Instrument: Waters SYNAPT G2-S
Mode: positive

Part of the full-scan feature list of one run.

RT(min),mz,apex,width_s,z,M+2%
4.08,426.176,7.1e2,5,-,-
4.08,249.112,6.1e2,6,-,-
4.08,239.059,5.4e2,6,-,-
4.08,132.081,5.2e2,5,-,-
4.08,151.075,4.9e2,6,-,-
4.08,131.087,4.2e2,9,-,-
4.08,209.118,3.9e2,8,-,-
4.10,463.088,6.5e2,7,-,-
4.10,207.101,4.9e2,5,-,-
4.10,287.055,4.8e2,29,-,-
4.12,485.118,1.2e3,5,1,-
4.12,309.087,1.0e3,5,-,-
4.12,261.111,9.4e2,5,-,-
4.12,459.092,8.3e2,4,-,-
4.12,270.170,5.5e2,5,-,-
4.12,243.106,3.7e2,7,-,-
4.12,293.136,3.0e2,7,-,-
4.14,177.164,7.8e2,4,-,-
4.14,411.200,6.0e2,4,-,-
4.15,325.150,5.5e3,4,1,-
4.15,308.147,3.1e3,5,-,-
4.15,793.441,2.3e3,5,2,-
4.15,229.122,1.5e3,4,-,-
4.15,231.076,6.1e2,4,-,-
4.15,267.157,2.8e2,6,-,-
4.17,240.160,1.4e3,6,-,-
4.17,268.155,1.4e3,7,-,-
4.17,280.152,1.0e3,4,-,-
4.17,147.117,5.8e2,6,-,-
4.17,307.139,4.4e2,4,-,-
4.17,220.109,4.3e2,9,-,-
4.17,411.164,4.1e2,6,-,-
4.17,251.166,3.9e2,8,-,-
4.19,647.271,5.9e2,5,-,-
4.19,250.143,5.9e2,8,-,-
4.19,233.079,4.3e2,6,-,-
4.19,344.150,3.9e2,11,-,-
4.19,313.179,3.8e2,4,-,-
4.19,177.949,3.2e2,20,-,-
4.20,164.038,7.2e2,5,-,-
